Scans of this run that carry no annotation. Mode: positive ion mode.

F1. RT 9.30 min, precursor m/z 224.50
m/z (Th)	Abundance
59.049	20.5
73.065	100.0
131.108	46.2
141.007	17.0
149.023	34.9
165.056	14.8
205.160	42.3
207.161	48.5
217.109	15.3
220.183	14.1

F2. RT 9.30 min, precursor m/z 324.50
m/z (Th)	Abundance
135.115	58.9
213.104	56.3
255.114	58.6
283.108	80.4
301.122	100.0
302.109	55.2
311.146	89.6
313.140	56.0
317.118	70.8
321.124	65.7

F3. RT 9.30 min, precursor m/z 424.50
m/z (Th)	Abundance
149.132	67.4
195.135	65.4
213.150	27.0
231.160	85.4
253.141	45.8
389.181	37.8
402.183	61.0
407.108	100.0
407.186	30.8
414.264	26.9

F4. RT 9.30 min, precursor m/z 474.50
m/z (Th)	Abundance
207.033	35.9
221.085	50.2
341.019	99.7
369.122	49.6
429.087	52.6
430.091	29.1
443.291	30.7
445.127	100.0
446.130	42.2
459.174	31.8

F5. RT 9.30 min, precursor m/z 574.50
m/z (Th)	Abundance
550.758	23.7
553.227	34.1
553.320	30.1
554.261	46.6
555.256	27.9
562.332	32.1
563.424	29.8
567.327	43.0
569.291	100.0
570.297	28.9

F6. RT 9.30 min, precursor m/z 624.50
m/z (Th)	Abundance
355.068	55.4
356.066	23.2
606.365	35.1
607.413	23.9
610.182	100.0
611.183	72.2
612.179	25.8
617.472	51.0
619.490	75.7
620.490	26.0

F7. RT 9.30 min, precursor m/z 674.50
m/z (Th)	Abundance
120.081	59.5
177.087	100.0
324.154	53.0
497.200	26.4
611.243	31.2
612.237	21.3
654.258	40.5
654.761	36.6
655.260	30.7
663.761	29.4

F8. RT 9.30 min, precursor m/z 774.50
m/z (Th)	Abundance
366.142	26.2
751.247	15.4
756.719	13.9
759.225	27.8
759.731	16.5
760.226	14.0
761.724	15.5
764.362	100.0
765.370	55.0
767.214	13.2

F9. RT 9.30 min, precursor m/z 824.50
m/z (Th)	Abundance
704.340	45.8
802.317	100.0
803.321	65.3
805.398	48.8
808.338	48.0
808.836	30.7
809.331	32.6
809.682	31.6
819.170	27.3
821.239	29.0

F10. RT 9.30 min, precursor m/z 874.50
m/z (Th)	Abundance
783.484	30.1
851.745	32.7
857.326	89.8
858.331	100.0
862.131	53.3
862.538	29.3
864.399	37.7
868.474	65.0
871.333	44.4
871.565	29.6

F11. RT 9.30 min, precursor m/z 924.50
m/z (Th)	Abundance
902.387	36.9
903.450	31.4
903.951	45.1
904.480	100.0
905.477	53.7
906.436	28.7
907.467	38.8
912.550	29.7
919.465	39.2
919.796	35.4

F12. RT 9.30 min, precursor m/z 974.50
m/z (Th)	Abundance
952.522	21.6
953.486	22.3
954.448	100.0
955.477	54.8
963.830	20.8
964.440	76.8
965.441	34.2
971.093	21.6
971.382	56.2
972.363	95.4

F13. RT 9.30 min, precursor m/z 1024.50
m/z (Th)	Abundance
1009.335	13.2
1011.281	21.6
1012.373	13.7
1013.993	65.2
1014.248	13.6
1014.492	100.0
1014.982	66.0
1015.493	42.0
1016.003	24.7
1017.471	19.0

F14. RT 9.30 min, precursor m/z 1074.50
m/z (Th)	Abundance
1055.553	100.0
1056.554	61.8
1057.566	27.2
1058.551	6.4
1059.008	4.9
1059.510	4.3
1069.528	5.6
1069.769	3.9
1071.426	4.1
1072.436	3.8

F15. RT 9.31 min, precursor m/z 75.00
m/z (Th)	Abundance
53.003	13.0
53.036	7.1
55.058	5.7
59.053	100.0
60.052	13.0
60.080	3.8
61.031	9.3
69.043	30.4
70.064	3.6
72.083	3.7

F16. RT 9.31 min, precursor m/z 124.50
m/z (Th)	Abundance
58.066	81.2
59.048	32.6
59.071	26.0
65.039	23.1
70.065	41.2
72.080	15.9
73.065	15.3
79.056	13.3
91.056	16.7
118.085	100.0

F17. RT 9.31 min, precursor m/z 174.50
m/z (Th)	Abundance
70.065	39.8
77.039	42.2
79.054	46.2
93.068	56.4
103.047	56.6
105.070	54.2
107.050	66.6
149.022	61.4
162.110	100.0
163.038	53.7

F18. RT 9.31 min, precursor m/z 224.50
m/z (Th)	Abundance
59.050	16.9
73.065	100.0
131.108	36.0
149.025	42.7
165.055	12.9
173.085	13.7
205.158	33.1
207.161	40.4
211.136	12.3
217.110	19.4

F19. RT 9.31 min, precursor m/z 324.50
m/z (Th)	Abundance
135.116	33.9
197.929	29.3
241.093	29.5
255.111	39.9
301.130	100.0
302.100	44.4
305.098	28.9
311.146	27.1
317.117	51.9
321.124	32.9

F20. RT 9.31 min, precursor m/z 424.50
m/z (Th)	Abundance
149.133	93.0
195.139	64.7
221.083	44.9
231.161	100.0
253.142	52.9
384.177	50.6
385.168	32.4
402.181	68.4
407.110	80.7
408.115	44.1

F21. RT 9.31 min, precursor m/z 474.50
m/z (Th)	Abundance
147.066	41.3
221.085	53.4
295.108	32.8
341.021	71.9
342.014	34.0
369.121	34.3
429.094	66.9
430.094	47.7
445.121	100.0
446.119	39.5

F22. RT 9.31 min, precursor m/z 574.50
m/z (Th)	Abundance
553.236	24.6
553.310	33.8
555.265	29.8
562.331	26.6
564.406	27.9
567.308	30.2
569.232	25.3
569.291	100.0
570.296	25.5
571.280	36.2

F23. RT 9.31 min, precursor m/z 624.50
m/z (Th)	Abundance
120.079	51.6
166.085	72.2
355.068	47.7
610.183	94.6
611.182	60.5
613.304	35.3
617.470	78.6
619.488	100.0
619.753	71.3
620.251	61.1

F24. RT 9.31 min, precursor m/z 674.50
m/z (Th)	Abundance
120.080	52.2
177.087	100.0
235.109	21.4
324.154	42.9
497.194	23.5
611.241	29.8
612.223	21.6
654.261	29.0
654.755	42.4
655.261	32.1

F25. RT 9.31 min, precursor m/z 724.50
m/z (Th)	Abundance
120.080	27.5
177.086	68.2
324.155	37.6
698.788	38.5
699.283	100.0
699.784	68.1
700.284	43.1
710.272	37.4
718.261	44.4
718.761	25.9

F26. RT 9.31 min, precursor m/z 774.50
m/z (Th)	Abundance
366.143	21.8
756.732	13.1
758.223	17.1
759.226	23.5
759.720	15.1
760.221	17.2
764.357	100.0
765.363	48.5
767.208	16.1
767.724	18.1

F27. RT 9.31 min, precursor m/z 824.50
m/z (Th)	Abundance
704.339	24.4
802.314	100.0
803.325	35.6
803.408	29.8
804.313	32.5
805.419	28.6
806.417	42.0
809.305	24.9
815.717	25.4
819.413	26.2

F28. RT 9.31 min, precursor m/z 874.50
m/z (Th)	Abundance
852.396	33.9
853.546	31.6
857.314	100.0
858.316	54.4
859.337	32.7
864.416	38.1
865.400	35.6
868.411	53.3
869.098	47.0
870.521	40.7

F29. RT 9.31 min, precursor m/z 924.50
m/z (Th)	Abundance
902.952	69.2
903.453	85.4
904.455	100.0
904.562	66.0
904.825	67.3
905.467	62.7
906.464	90.3
912.554	64.4
919.139	79.5
919.475	71.6

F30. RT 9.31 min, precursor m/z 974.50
m/z (Th)	Abundance
952.775	24.0
954.474	100.0
955.487	27.3
963.588	27.4
964.443	80.3
965.452	49.1
966.461	21.0
971.365	57.7
972.336	23.0
972.402	27.6

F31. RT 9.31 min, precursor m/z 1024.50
m/z (Th)	Abundance
996.079	16.7
1002.617	17.2
1003.386	14.3
1013.993	81.5
1014.484	100.0
1014.985	58.1
1015.482	31.8
1016.010	18.4
1020.645	17.4
1024.501	13.9

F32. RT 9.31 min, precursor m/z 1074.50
m/z (Th)	Abundance
1053.489	3.9
1055.556	100.0
1056.402	4.7
1056.554	59.2
1057.561	21.6
1058.558	5.3
1058.749	3.8
1059.275	3.6
1064.027	3.5
1071.433	6.4

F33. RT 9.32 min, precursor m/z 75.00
m/z (Th)	Abundance
51.024	5.7
53.001	15.6
55.052	5.1
59.049	100.0
60.050	13.2
61.034	14.0
69.043	16.9
70.063	12.6
72.080	6.9
73.060	6.9

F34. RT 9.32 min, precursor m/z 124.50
m/z (Th)	Abundance
55.055	9.4
58.066	82.5
59.049	22.2
59.074	27.1
65.039	13.3
70.065	21.8
73.065	15.6
77.039	12.9
91.054	10.3
118.087	100.0

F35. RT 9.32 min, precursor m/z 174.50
m/z (Th)	Abundance
73.066	37.0
91.056	35.5
105.073	36.0
120.082	35.3
135.046	59.6
141.079	38.4
149.026	65.2
153.086	38.1
162.114	100.0
170.096	45.8

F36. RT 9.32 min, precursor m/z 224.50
m/z (Th)	Abundance
59.049	17.7
73.065	100.0
131.108	36.9
149.022	34.4
173.080	10.9
205.159	20.4
207.160	40.0
217.107	13.2
219.056	10.4
220.182	11.0

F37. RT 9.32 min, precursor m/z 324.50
m/z (Th)	Abundance
112.892	66.4
135.113	74.7
163.117	83.5
255.106	94.7
284.122	64.7
301.139	100.0
302.113	72.0
305.066	69.7
311.153	96.0
317.114	96.4

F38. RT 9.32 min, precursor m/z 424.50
m/z (Th)	Abundance
149.133	67.8
195.139	75.0
207.035	39.3
231.160	84.2
253.143	70.0
273.080	40.7
402.184	78.2
403.198	43.2
407.110	100.0
409.190	43.5

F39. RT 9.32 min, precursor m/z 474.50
m/z (Th)	Abundance
147.064	37.1
207.031	24.8
221.082	50.0
341.017	100.0
369.123	28.0
429.087	45.8
430.087	32.5
445.118	65.9
446.122	34.0
447.117	28.4

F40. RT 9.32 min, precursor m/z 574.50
m/z (Th)	Abundance
263.139	23.9
553.316	36.1
554.263	24.8
559.481	20.1
561.386	25.0
562.342	26.0
567.290	32.8
569.294	100.0
570.303	24.7
571.435	25.1

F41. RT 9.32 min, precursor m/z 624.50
m/z (Th)	Abundance
120.081	66.0
166.086	100.0
355.072	23.7
610.181	34.4
611.215	46.5
617.469	32.6
619.489	32.8
619.748	76.2
620.250	73.0
620.750	27.8

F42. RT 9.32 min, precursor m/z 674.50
m/z (Th)	Abundance
120.081	51.2
177.087	100.0
235.107	21.4
324.157	48.5
497.200	21.8
498.189	25.1
654.267	20.6
654.759	39.7
655.259	25.5
657.283	27.0

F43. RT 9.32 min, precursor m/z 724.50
m/z (Th)	Abundance
177.086	68.8
324.155	34.8
698.785	50.6
699.279	100.0
699.782	84.7
700.284	45.5
710.271	43.3
718.260	39.3
718.762	33.2
721.264	29.6

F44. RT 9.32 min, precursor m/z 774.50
m/z (Th)	Abundance
366.138	22.0
756.214	15.0
756.718	15.2
758.216	16.7
759.222	33.7
759.713	15.0
760.214	20.3
764.359	100.0
765.365	58.4
767.206	16.6

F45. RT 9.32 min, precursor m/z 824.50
m/z (Th)	Abundance
704.336	39.3
802.303	100.0
803.321	52.3
804.306	52.4
805.410	78.2
806.413	60.2
808.172	24.9
810.175	29.2
819.190	51.9
824.493	23.4

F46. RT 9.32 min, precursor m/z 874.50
m/z (Th)	Abundance
857.335	95.8
858.335	100.0
864.393	67.7
865.419	39.4
868.454	35.3
869.346	46.2
869.542	42.0
870.299	81.7
871.317	52.9
872.536	50.3

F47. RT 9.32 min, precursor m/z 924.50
m/z (Th)	Abundance
903.437	43.5
904.475	100.0
905.464	60.3
906.271	57.5
906.461	47.4
909.886	40.7
910.404	51.6
912.570	48.8
913.552	42.7
919.138	37.8

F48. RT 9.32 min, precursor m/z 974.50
m/z (Th)	Abundance
954.458	100.0
955.480	45.9
956.477	22.9
959.468	26.3
960.363	30.1
961.312	24.6
963.431	23.0
964.459	50.6
971.378	68.7
972.363	68.7

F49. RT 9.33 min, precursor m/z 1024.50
m/z (Th)	Abundance
1000.510	24.0
1002.404	25.4
1008.462	18.0
1013.984	78.4
1014.497	100.0
1014.998	77.9
1015.502	57.5
1016.000	25.0
1020.527	34.9
1021.482	31.0

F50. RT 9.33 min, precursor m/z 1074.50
m/z (Th)	Abundance
740.280	6.4
926.339	5.1
927.340	6.2
1046.415	6.1
1051.470	6.5
1055.554	100.0
1056.421	8.3
1056.549	65.4
1057.553	20.4
1071.438	6.8

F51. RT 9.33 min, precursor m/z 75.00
m/z (Th)	Abundance
53.003	5.8
53.039	7.0
56.051	7.6
58.867	5.4
59.051	100.0
60.048	11.1
60.080	7.1
61.036	12.8
69.045	14.5
72.081	9.5

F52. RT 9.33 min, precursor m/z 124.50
m/z (Th)	Abundance
58.064	53.3
59.049	22.7
59.071	20.6
65.037	22.8
70.065	21.9
73.064	12.2
114.092	13.3
116.070	13.7
118.087	100.0
122.094	10.6

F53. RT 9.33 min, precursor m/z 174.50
m/z (Th)	Abundance
70.063	24.5
77.037	24.8
105.067	19.3
135.043	52.7
135.098	19.6
149.023	56.5
157.089	33.8
162.110	100.0
163.038	23.5
163.120	29.6

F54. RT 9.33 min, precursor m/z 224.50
m/z (Th)	Abundance
59.048	19.2
73.064	100.0
91.053	12.5
93.068	9.6
131.107	37.7
149.022	28.4
173.080	11.9
205.160	30.8
207.161	33.9
217.108	12.2

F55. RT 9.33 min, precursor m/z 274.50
m/z (Th)	Abundance
57.068	3.1
104.105	3.9
121.026	3.9
149.022	100.0
150.025	11.4
201.045	5.1
205.085	10.2
258.111	3.4
270.282	3.0
271.111	3.7

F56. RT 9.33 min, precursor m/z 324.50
m/z (Th)	Abundance
177.124	39.7
197.929	43.2
199.168	44.2
301.134	100.0
302.115	51.9
303.122	54.6
311.151	81.8
315.148	42.2
317.121	45.0
319.129	40.1

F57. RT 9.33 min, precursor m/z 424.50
m/z (Th)	Abundance
149.130	62.9
195.137	59.9
207.030	49.1
221.084	51.4
231.157	100.0
253.142	62.1
384.168	67.8
402.185	80.1
407.105	90.0
419.226	42.9

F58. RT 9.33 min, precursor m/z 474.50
m/z (Th)	Abundance
207.031	39.4
221.083	38.9
295.107	29.5
341.016	100.0
369.119	31.8
429.087	54.0
445.116	79.9
446.116	37.4
453.207	38.6
465.236	31.0

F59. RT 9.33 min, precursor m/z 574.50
m/z (Th)	Abundance
551.237	41.1
553.319	48.0
554.222	26.0
554.281	28.1
560.328	27.5
561.418	26.2
563.431	28.2
567.297	39.8
569.295	100.0
570.301	36.0

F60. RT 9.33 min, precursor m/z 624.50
m/z (Th)	Abundance
120.079	53.7
166.086	100.0
167.089	12.9
313.153	18.0
382.171	10.9
497.196	18.1
611.244	25.2
619.751	52.6
620.254	45.4
620.755	18.3

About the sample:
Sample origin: Homo sapiens
Acquired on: TripleTOF 5600+
Sample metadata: material: serum; clinical group: NASH without carcinoma; method: SWATH positive mode
Title: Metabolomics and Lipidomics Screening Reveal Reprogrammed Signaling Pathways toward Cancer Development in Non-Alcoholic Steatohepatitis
